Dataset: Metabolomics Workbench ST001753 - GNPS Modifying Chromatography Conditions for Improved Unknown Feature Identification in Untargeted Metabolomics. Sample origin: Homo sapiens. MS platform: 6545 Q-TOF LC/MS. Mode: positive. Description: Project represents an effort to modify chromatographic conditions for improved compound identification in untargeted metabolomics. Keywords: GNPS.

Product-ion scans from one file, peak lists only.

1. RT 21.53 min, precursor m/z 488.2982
58.0667[4]
86.0966[22]
110.0703[4]
170.0621[4]
175.1186[11]
181.1275[4]
216.0990[4]
229.1135[3]
260.1911[4]
261.1938[5]
314.1311[5]
320.1136[5]
331.0712[4]
357.1712[4]
358.1595[4]
470.2894[4]
471.2678[8]
488.3000[100]

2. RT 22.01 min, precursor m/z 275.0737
84.9619[27]
85.0250[32]
105.0770[26]
114.0515[72]
114.9850[33]
119.0838[29]
148.0615[35]
156.8871[43]
163.0595[36]
166.8693[38]
174.9022[35]
180.8698[32]
196.0470[41]
197.1039[100]
229.0739[28]
244.8545[33]
247.9942[29]
257.0454[65]

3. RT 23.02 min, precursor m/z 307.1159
70.0659[54]
86.0943[64]
109.0990[18]
158.8975[16]
170.9348[41]
193.0818[44]
193.1172[25]
202.8689[77]
202.9931[17]
203.1218[31]
205.7767[17]
217.0907[41]
235.8711[24]
236.0837[35]
249.1057[26]
263.1225[27]
271.1649[18]
292.8327[100]

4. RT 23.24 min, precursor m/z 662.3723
115.9870[61]
129.1015[37]
157.1330[98]
235.1091[50]
258.1443[43]
323.8910[41]
333.1866[46]
347.1935[40]
353.2177[100]
426.2243[46]
444.2438[42]
521.3029[95]
539.3138[84]
540.3107[79]
557.3313[87]
600.1935[60]
652.0359[78]
662.3735[70]

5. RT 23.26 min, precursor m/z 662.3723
70.0640[69]
185.1278[72]
203.1032[67]
204.0819[58]
223.1413[60]
345.1817[72]
371.2260[88]
372.1926[87]
372.2321[90]
451.9455[55]
529.2812[58]
539.2886[58]
581.7997[83]
583.2250[57]
607.3397[74]
618.2598[54]
619.5211[100]
651.7868[72]

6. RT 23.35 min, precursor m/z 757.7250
110.0722[2]
121.0515[3]
128.0856[3]
156.0749[3]
187.0680[2]
236.0640[2]
245.1298[3]
281.0465[5]
571.2781[3]
612.1482[2]
632.3149[2]
644.2455[2]
685.6909[3]
719.5123[2]
721.6538[2]
726.4178[3]
752.3746[15]
757.7224[100]

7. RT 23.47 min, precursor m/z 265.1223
55.0540[61]
69.0680[44]
86.0946[100]
88.9766[22]
98.9765[62]
99.9534[29]
101.0553[35]
107.0787[38]
109.0621[75]
126.0896[74]
150.0413[27]
177.0881[70]
187.0159[21]
193.0225[24]
203.9070[100]
216.9747[21]
218.0208[53]
237.0612[25]

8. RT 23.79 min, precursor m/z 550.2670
70.0651[7]
157.1084[6]
254.1592[5]
456.7000[6]
496.2236[4]
496.7287[5]
504.7402[15]
505.2408[16]
505.7316[5]
513.7472[11]
517.2319[6]
526.2418[11]
526.7438[5]
534.7554[100]
535.2567[79]
535.7571[22]
536.2544[6]
541.2573[4]

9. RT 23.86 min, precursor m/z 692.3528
70.0650[6]
139.0819[5]
420.2411[4]
530.7855[15]
531.2961[7]
535.7441[6]
541.7287[10]
542.7757[9]
546.2464[6]
548.7416[9]
563.2919[6]
564.1973[4]
575.7718[5]
577.2857[6]
578.2744[6]
609.1471[6]
680.6887[8]
692.3472[100]

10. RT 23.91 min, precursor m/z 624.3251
147.1099[8]
157.1070[7]
276.1429[6]
367.6586[8]
371.2027[7]
520.2405[7]
534.8812[8]
535.2082[9]
544.3074[6]
548.2097[6]
555.7081[7]
564.7277[27]
565.2325[8]
576.6774[6]
589.4898[11]
596.3173[8]
597.3093[8]
624.3226[100]

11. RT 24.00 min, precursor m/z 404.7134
70.0653[100]
120.0797[12]
127.0862[8]
155.0803[9]
175.1172[14]
229.1388[20]
402.2085[8]

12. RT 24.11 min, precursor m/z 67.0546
40.0195[24]
41.0385[100]
67.0531[16]

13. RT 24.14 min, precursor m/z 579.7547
87.0564[13]
157.1052[20]
464.2404[17]
494.3806[14]
510.7126[16]
520.2228[19]
540.7363[42]
541.2338[24]
542.2504[14]
549.7391[84]
550.2422[53]
556.2394[27]
564.2310[19]
564.7469[79]
565.2466[68]
565.7446[24]
570.7594[15]
579.7541[100]

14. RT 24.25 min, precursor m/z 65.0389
43.9521[46]
62.0149[12]
65.0382[100]

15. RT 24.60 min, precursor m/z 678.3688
146.0920[16]
173.1272[96]
201.1203[16]
258.1390[30]
281.0538[16]
304.1584[16]
339.2002[27]
379.1639[19]
412.2541[14]
440.2451[64]
511.2848[54]
512.2870[17]
529.2962[18]
558.3154[15]
578.3104[24]
642.3560[100]
643.3513[35]
678.3672[88]

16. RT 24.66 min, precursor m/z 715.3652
116.0692[30]
136.0766[81]
173.1259[62]
201.1199[100]
240.0889[23]
331.1666[25]
357.1749[23]
364.1903[28]
365.1877[29]
376.1857[23]
401.0363[29]
435.2266[32]
454.2216[27]
477.2321[27]
591.2698[23]
614.7914[38]
693.8019[23]
705.8506[21]

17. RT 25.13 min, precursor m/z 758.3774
112.0844[8]
230.1105[19]
231.0960[8]
242.1464[15]
248.1232[18]
503.1656[8]
504.7364[17]
564.2766[7]
569.2568[8]
634.3268[11]
634.8101[17]
694.9575[7]
698.8425[22]
699.3514[14]
721.1235[8]
749.3729[16]
756.2690[8]
758.3735[100]

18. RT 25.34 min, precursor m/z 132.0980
42.0347[5]
46.9876[13]
55.9349[15]
62.9820[17]
67.9353[100]
68.9345[5]
74.9370[5]
74.9917[5]
86.0957[12]
88.0139[4]
90.9036[23]
90.9768[19]
115.0538[4]
117.0577[12]

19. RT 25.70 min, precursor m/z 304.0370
72.0825[17]
126.0293[14]
144.0128[18]
144.0795[28]
171.9840[59]
182.0969[11]
188.9175[10]
200.0138[100]
201.0224[12]
217.0915[10]
243.1077[10]
244.0025[85]
244.1144[8]
245.0107[9]
262.0694[16]
281.0370[14]
286.1255[11]
286.1490[9]

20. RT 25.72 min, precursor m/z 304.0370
80.9985[22]
106.0384[12]
115.0530[15]
130.0636[22]
144.0764[20]
163.0743[13]
164.8704[15]
180.0986[30]
189.0722[14]
200.0131[42]
214.0497[38]
217.0420[17]
225.9904[13]
244.0032[100]
244.1131[18]
245.1219[18]
245.8362[20]
286.1242[14]

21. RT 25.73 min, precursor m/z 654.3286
396.1836[10]
474.0115[9]
524.9033[9]
612.8215[9]
622.8278[7]
624.2978[11]
627.3099[10]
628.7848[14]
633.3488[10]
635.8287[28]
636.3269[100]
636.8333[59]
637.3255[9]
639.2986[7]
644.3084[25]
644.8173[13]
651.8336[9]
654.3206[94]

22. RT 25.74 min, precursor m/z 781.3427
157.0919[8]
608.6855[5]
609.1385[5]
621.2852[5]
623.2888[7]
649.2859[5]
652.7931[17]
654.3063[13]
684.3446[7]
687.7458[7]
693.3210[7]
693.9862[6]
709.0956[5]
717.9489[5]
737.3104[27]
738.3060[5]
772.3329[5]
781.3392[100]

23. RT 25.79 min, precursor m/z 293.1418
79.0528[6]
105.0698[7]
132.0639[9]
134.9888[6]
137.0450[25]
146.9876[6]
160.0599[9]
175.0744[5]
176.9955[8]
188.9981[17]
203.0130[7]
205.0297[100]
206.0306[4]
207.0062[8]
217.0693[6]
221.0248[10]
231.0067[9]
233.0628[5]

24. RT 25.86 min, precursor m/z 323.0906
125.0203[24]
174.0121[42]
174.0261[36]
189.0580[29]
193.0833[25]
194.1501[22]
203.0360[20]
205.0295[25]
206.9728[23]
209.0870[23]
221.0774[21]
233.0453[100]
235.1288[22]
239.0901[26]
244.1042[30]
261.0429[21]
261.0677[24]
277.0597[20]

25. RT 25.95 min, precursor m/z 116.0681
55.9346[100]
56.9647[6]
70.0653[29]
71.9286[18]
74.9373[19]

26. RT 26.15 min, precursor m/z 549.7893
56.0503[6]
86.0951[10]
110.0716[100]
138.0672[9]
159.0904[10]
160.0924[6]
170.0572[6]
296.0819[5]
296.1494[30]
317.1348[7]
324.1441[26]
325.1453[10]
460.0925[4]
462.2487[5]
481.2595[5]
514.3246[5]
536.4326[4]
549.7864[97]

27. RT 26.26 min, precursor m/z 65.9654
49.9447[26]
65.9650[100]

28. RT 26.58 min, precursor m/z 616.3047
44.0497[84]
88.0384[55]
102.0539[48]
110.0703[58]
227.1692[55]
316.1234[44]
329.1512[47]
378.7220[44]
449.6793[68]
478.2590[77]
517.1770[46]
548.5881[52]
571.7888[76]
572.2833[63]
572.7926[100]
573.6505[44]
610.6174[43]
611.3484[91]

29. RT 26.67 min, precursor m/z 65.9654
65.9654[100]

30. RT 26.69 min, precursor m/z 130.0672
41.0390[4]
55.9350[10]
56.9426[100]
56.9642[5]
57.0713[4]
59.9311[7]
60.9385[7]
71.9304[10]
72.9377[12]
77.0385[7]
84.0799[5]
97.9684[7]
103.0554[5]
130.0648[19]

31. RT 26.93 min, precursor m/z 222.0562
45.0336[34]
52.9478[97]
55.9341[41]
70.9572[55]
105.0715[44]
108.0526[48]
120.0799[77]
138.9853[100]
140.9972[21]
149.0262[22]
149.9059[79]
160.9998[16]
163.9839[46]
164.9602[52]
165.0388[59]
179.0078[14]
179.0318[20]
181.8581[38]

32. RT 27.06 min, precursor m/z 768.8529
175.1185[8]
187.0688[5]
274.1023[7]
313.1126[5]
331.1241[4]
442.1540[4]
445.2502[19]
460.1653[11]
574.2946[13]
632.2136[7]
645.3290[26]
646.3301[5]
675.8152[6]
676.3186[8]
758.4141[14]
759.8421[12]
760.3465[8]
768.8492[100]

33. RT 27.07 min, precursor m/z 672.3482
181.0929[13]
182.0779[19]
211.1394[9]
222.1229[7]
236.1041[10]
259.0942[7]
310.1738[7]
376.8468[6]
419.2058[11]
512.2148[12]
534.8093[18]
580.5748[18]
599.4178[13]
615.6769[10]
616.6800[20]
644.3469[29]
645.8406[11]
672.3422[100]

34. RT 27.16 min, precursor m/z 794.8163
445.2469[10]
635.7318[7]
645.3250[10]
693.7689[7]
702.7784[37]
729.5322[7]
738.7748[8]
755.8051[7]
756.2932[11]
764.2953[7]
771.2874[6]
776.8026[7]
777.2935[10]
777.7986[28]
785.8103[17]
786.3063[27]
786.8047[100]
794.8134[96]

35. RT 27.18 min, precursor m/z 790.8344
157.1065[1]
445.2455[2]
467.1095[1]
619.7431[2]
687.7865[1]
689.7849[1]
697.7980[3]
698.8093[1]
771.8186[4]
772.8254[1]
780.8325[3]
781.3322[2]
781.8228[8]
782.3300[4]
782.7709[1]
782.8121[3]
784.7372[1]
790.8311[100]

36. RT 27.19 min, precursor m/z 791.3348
468.1290[2]
650.9620[2]
654.1955[5]
689.7840[2]
697.7962[4]
698.3000[4]
698.7894[3]
712.7850[2]
718.7937[2]
769.3372[2]
772.8063[3]
773.3111[2]
780.8312[6]
781.3283[2]
781.8242[7]
782.3207[4]
782.8213[7]
791.3324[100]

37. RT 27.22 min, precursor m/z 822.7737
175.1132[7]
537.2933[9]
574.3079[10]
639.6924[13]
678.1066[8]
694.2129[7]
710.7480[9]
729.2294[8]
729.7424[22]
743.2335[8]
758.4011[7]
767.7363[11]
776.9984[6]
778.7706[8]
800.7545[9]
813.7618[28]
814.2620[33]
822.7670[100]

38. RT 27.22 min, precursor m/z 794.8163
60.0437[14]
274.1069[18]
445.2452[24]
450.1703[14]
574.2927[18]
663.8386[15]
697.6922[32]
698.3699[24]
702.2776[24]
702.7714[49]
744.2775[15]
762.2969[15]
771.7954[19]
777.7930[15]
785.7977[16]
786.3056[14]
786.7979[100]
794.8085[66]

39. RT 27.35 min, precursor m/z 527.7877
60.0453[5]
70.0654[100]
71.0685[10]
175.1170[5]
509.2482[8]

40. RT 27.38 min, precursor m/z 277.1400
43.0554[100]
58.0659[72]
61.0110[60]
67.0528[31]
81.0311[41]
146.9633[43]
147.0797[24]
157.0984[37]
159.0303[24]
161.1037[40]
176.8558[33]
190.0607[34]
191.0169[22]
204.9314[21]
213.0296[19]
217.0824[31]
252.1239[28]
277.1375[66]

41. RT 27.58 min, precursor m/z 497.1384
159.0930[8]
194.0950[58]
195.0970[10]
203.1422[10]
237.1006[100]
238.1062[19]
243.1119[12]
277.0865[14]
309.0269[9]
341.1915[11]
391.6962[8]
421.1395[11]
433.1783[8]
441.2096[9]
461.1104[9]
475.1893[8]
479.1254[26]
481.1797[8]

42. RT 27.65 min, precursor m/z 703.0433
141.0904[3]
255.0305[2]
329.1505[4]
400.1680[3]
419.2428[2]
470.2592[4]
470.7539[2]
475.9331[5]
489.2369[2]
500.1844[3]
516.9618[3]
531.2787[2]
598.7676[2]
634.2487[3]
683.6815[2]
697.0244[5]
697.3544[3]
703.0417[100]

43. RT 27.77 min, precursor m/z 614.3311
70.0635[23]
72.0808[44]
136.0750[16]
166.0600[39]
170.9762[25]
183.1456[21]
235.1225[23]
251.1481[42]
375.1169[19]
480.2475[31]
507.1744[23]
529.2522[16]
557.7696[17]
558.7582[21]
558.7792[16]
584.6755[31]
605.3120[18]
614.3353[100]

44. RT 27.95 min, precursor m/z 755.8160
175.1143[9]
522.8486[6]
605.2281[5]
645.2808[5]
671.2865[5]
698.8829[5]
725.7950[7]
727.3895[4]
736.3033[6]
738.2883[5]
745.3425[7]
745.8137[5]
746.8112[16]
747.2896[7]
747.7998[6]
748.2950[8]
754.1135[5]
755.8178[100]

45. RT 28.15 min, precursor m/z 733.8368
187.0694[43]
302.0942[22]
320.1248[29]
428.1305[20]
445.2479[19]
530.5852[18]
574.2908[23]
632.2887[27]
645.3300[61]
646.3342[45]
647.3251[27]
650.3320[26]
688.2150[21]
708.2492[33]
724.3275[22]
724.3760[24]
725.3790[29]
733.8289[100]

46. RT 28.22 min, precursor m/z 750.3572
151.0412[4]
157.1039[4]
175.1171[3]
204.0817[6]
274.0861[4]
347.1658[5]
438.2132[3]
615.0579[3]
619.7685[4]
628.2739[5]
665.8411[3]
673.3008[7]
697.6559[6]
711.3352[9]
719.6395[5]
720.3387[7]
741.3383[11]
750.3569[100]

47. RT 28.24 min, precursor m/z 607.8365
171.0739[47]
185.1277[89]
190.1039[78]
227.1501[61]
266.0933[56]
371.0387[79]
413.8801[100]
414.1294[48]
414.2244[80]
452.7513[48]
500.4236[77]
513.8483[78]
544.6403[56]
545.7458[67]
569.9398[64]
596.3414[63]
603.8071[72]
605.9991[59]

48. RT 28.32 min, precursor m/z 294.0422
58.9938[17]
124.0430[32]
137.0435[29]
166.9754[58]
173.9001[26]
180.9768[35]
180.9933[34]
188.9962[34]
195.0006[22]
207.0079[100]
208.0076[16]
216.8316[27]
225.0200[61]
235.0009[84]
236.0009[28]
253.1097[21]
258.1409[19]
276.0256[24]

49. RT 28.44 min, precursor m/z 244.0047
83.9299[11]
84.9374[8]
99.0780[10]
123.0431[12]
124.1311[5]
126.8757[28]
130.0831[10]
132.9726[100]
138.0542[14]
143.8680[12]
158.9861[91]
167.8678[15]
171.9899[13]
173.9983[33]
198.0910[21]
199.0038[9]
200.0109[7]
216.0287[9]

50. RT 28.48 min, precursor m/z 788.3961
70.0666[18]
141.0637[23]
187.0851[24]
197.1170[21]
288.1345[14]
397.2383[18]
428.2220[15]
474.2613[13]
529.2681[11]
573.7633[22]
685.3498[19]
705.9975[11]
723.8879[13]
736.4518[12]
740.7330[17]
746.8438[18]
779.3862[15]
788.3906[100]

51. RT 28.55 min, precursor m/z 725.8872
56.0510[5]
159.0917[5]
173.1254[5]
178.0593[5]
201.1194[5]
480.7400[8]
508.2930[5]
559.7703[5]
580.7789[6]
594.2838[13]
594.7853[5]
603.2900[7]
604.2995[5]
645.3519[11]
645.3737[8]
659.8352[6]
660.3269[5]
725.8862[100]

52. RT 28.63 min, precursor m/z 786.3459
240.1304[52]
259.0894[45]
324.1552[40]
328.0779[78]
346.1019[41]
383.1535[66]
445.1625[47]
463.1856[47]
546.2919[46]
610.2462[59]
626.6130[67]
679.2691[43]
697.3270[67]
734.3977[100]
752.9103[76]
771.7114[37]
780.3636[37]
783.3330[46]

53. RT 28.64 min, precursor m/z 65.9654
40.0863[3]
65.9653[100]

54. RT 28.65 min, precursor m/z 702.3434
132.0998[8]
204.0888[6]
216.1105[4]
376.0649[5]
433.1017[5]
514.2292[5]
559.2880[3]
596.2130[3]
599.5012[5]
620.6202[5]
631.3003[6]
642.7887[5]
648.1722[10]
649.9048[6]
650.3588[4]
682.3747[4]
696.0218[9]
702.3431[100]

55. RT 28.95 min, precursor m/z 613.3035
106.0481[6]
113.0588[6]
172.0790[7]
247.1343[7]
262.1158[7]
265.0392[11]
329.0927[11]
334.0952[10]
351.1114[12]
360.0379[7]
361.2104[6]
362.1539[7]
551.2848[10]
569.3014[7]
576.5382[9]
601.1626[7]
607.5349[11]
613.3036[100]

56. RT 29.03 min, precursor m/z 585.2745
86.0985[27]
101.0726[44]
193.9154[44]
201.1248[37]
275.0943[29]
346.1566[31]
392.1469[39]
414.7230[43]
423.0120[64]
453.0629[42]
454.0689[21]
455.6734[68]
462.1842[32]
494.9406[33]
498.1937[71]
507.9930[38]
555.6708[34]
585.2705[100]

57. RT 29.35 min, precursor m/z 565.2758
68.9421[15]
86.0953[13]
105.0561[11]
141.0638[12]
162.0881[10]
237.1040[9]
357.7154[15]
431.1415[15]
432.8526[12]
443.7732[12]
444.2303[10]
445.2510[15]
473.8165[16]
508.9677[11]
522.2628[12]
532.5222[16]
549.2461[13]
565.2730[100]

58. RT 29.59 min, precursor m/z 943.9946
212.0968[3]
700.3730[4]
730.3406[10]
750.9785[17]
797.0941[6]
799.3768[18]
830.9176[3]
836.9149[20]
868.4409[15]
897.7723[2]
900.8544[21]
921.7761[4]
922.3011[3]
924.3342[7]
933.5524[1]
935.4039[2]
943.9860[100]

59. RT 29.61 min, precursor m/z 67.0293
40.0183[100]
41.0384[60]
67.0294[65]

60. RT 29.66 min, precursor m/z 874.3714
185.0559[9]
204.0912[8]
263.0382[6]
357.0992[10]
474.1443[20]
503.0730[6]
518.1818[10]
666.3242[7]
674.3263[8]
740.8116[9]
746.9174[9]
792.0587[8]
823.9648[7]
828.3721[8]
839.3568[7]
862.8922[8]
865.3806[6]
874.3707[100]

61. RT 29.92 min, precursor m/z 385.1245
97.0616[53]
110.0681[80]
123.1178[65]
125.0939[49]
157.0981[51]
170.9925[100]
191.0739[78]
203.1820[58]
234.8214[59]
240.8841[51]
263.1015[80]
267.1210[73]
297.1000[76]
299.0318[57]
355.1423[61]
367.3325[76]
368.0828[44]
385.1287[97]

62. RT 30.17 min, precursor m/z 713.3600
115.0867[3]
175.1181[5]
187.0693[4]
213.0963[5]
215.1036[2]
399.9017[3]
440.1741[7]
453.2348[5]
456.2756[2]
519.3143[5]
520.3193[6]
584.7622[5]
606.3365[4]
649.7454[3]
655.2740[3]
657.7317[5]
695.3432[16]
713.3605[100]

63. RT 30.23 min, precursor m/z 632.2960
166.0603[38]
175.1197[13]
223.1545[10]
234.1202[26]
251.1490[61]
278.0812[14]
478.2060[18]
484.2080[21]
492.2129[12]
493.2130[62]
499.2112[49]
507.2188[15]
507.7188[19]
508.2147[100]
617.7814[23]
618.2849[30]
624.2845[42]
632.2920[31]

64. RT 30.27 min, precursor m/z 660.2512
505.1674[30]
566.2141[29]
606.2258[37]
615.7368[30]
616.2300[42]
621.2322[48]
627.2240[29]
630.2345[81]
633.7286[27]
636.2322[83]
636.7501[39]
645.2450[100]
645.7310[32]
646.2487[25]
651.2347[39]
651.2659[25]
651.7515[25]
660.2563[50]

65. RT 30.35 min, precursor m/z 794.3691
70.0639[8]
110.0704[9]
251.1463[9]
606.3317[9]
606.8267[15]
607.3323[8]
607.8230[13]
634.2953[8]
634.7913[8]
635.2875[7]
636.2577[7]
636.2974[8]
646.7578[7]
736.9271[8]
762.8802[10]
776.3470[8]
788.7109[9]
794.3604[100]

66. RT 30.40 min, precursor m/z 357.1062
105.0662[10]
134.0967[38]
162.0207[9]
172.0039[10]
210.1109[13]
220.0252[9]
222.0075[76]
236.0763[9]
237.1602[11]
267.0412[9]
293.0594[14]
295.0735[100]
296.0732[11]
297.0390[9]
321.0520[11]
339.0621[85]
340.0477[45]
340.1248[9]

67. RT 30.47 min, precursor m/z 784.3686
606.8297[7]
625.2992[100]
625.8021[48]
626.3018[17]
634.2944[5]

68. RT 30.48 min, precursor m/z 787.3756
606.8322[7]
628.3112[100]
628.8116[59]
629.3043[11]

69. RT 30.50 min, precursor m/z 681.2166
213.1527[4]
301.0941[5]
335.0542[6]
341.1143[12]
363.0920[100]
456.9715[4]
509.0197[6]
512.2008[5]
562.8416[4]
593.8018[4]
614.2578[5]
628.7484[4]
632.2827[4]
643.1813[5]
645.1813[4]
650.0225[4]
658.6678[4]
665.7214[5]

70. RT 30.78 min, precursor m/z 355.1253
70.0660[77]
73.0474[96]
100.1084[61]
113.0684[76]
121.0988[99]
135.1156[54]
143.0709[75]
187.0724[90]
193.1190[73]
198.0803[62]
198.9798[78]
209.0781[98]
251.1246[83]
277.9609[54]
279.1087[100]
285.1286[71]
325.1219[60]
355.1232[97]

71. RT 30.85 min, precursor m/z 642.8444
86.0926[18]
110.0692[17]
166.0602[26]
234.1219[16]
251.1489[99]
324.1458[14]
437.2324[14]
458.1259[15]
586.2999[23]
606.3307[33]
606.8262[26]
607.3320[42]
624.8289[19]
633.3387[36]
633.8322[40]
634.3262[23]
636.6664[15]
642.8444[100]

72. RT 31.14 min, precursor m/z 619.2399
44.0498[6]
101.1051[8]
136.0737[6]
156.1156[5]
181.0847[4]
190.1040[5]
255.1096[14]
283.1005[9]
301.1163[100]
302.1168[8]
335.2516[5]
345.1365[4]
602.3251[6]
610.3217[6]

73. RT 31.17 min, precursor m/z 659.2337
60.0553[8]
70.0648[6]
185.1265[5]
217.8557[7]
286.3133[6]
321.8106[10]
323.0935[25]
328.1256[6]
341.1088[100]
341.2589[5]
342.1153[6]
469.1791[7]
544.6378[12]
580.9778[7]
617.7465[10]
635.3287[8]
645.5483[5]
653.6337[12]

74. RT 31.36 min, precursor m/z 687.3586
175.1177[9]
185.0630[10]
234.1230[14]
355.1224[28]
553.7935[9]
606.3261[11]
606.8351[13]
607.3191[9]
645.3334[35]
645.8340[39]
646.3376[18]
651.3413[12]
651.8221[9]
660.3395[100]
660.8428[30]
661.3482[16]
669.3468[33]
681.3550[10]
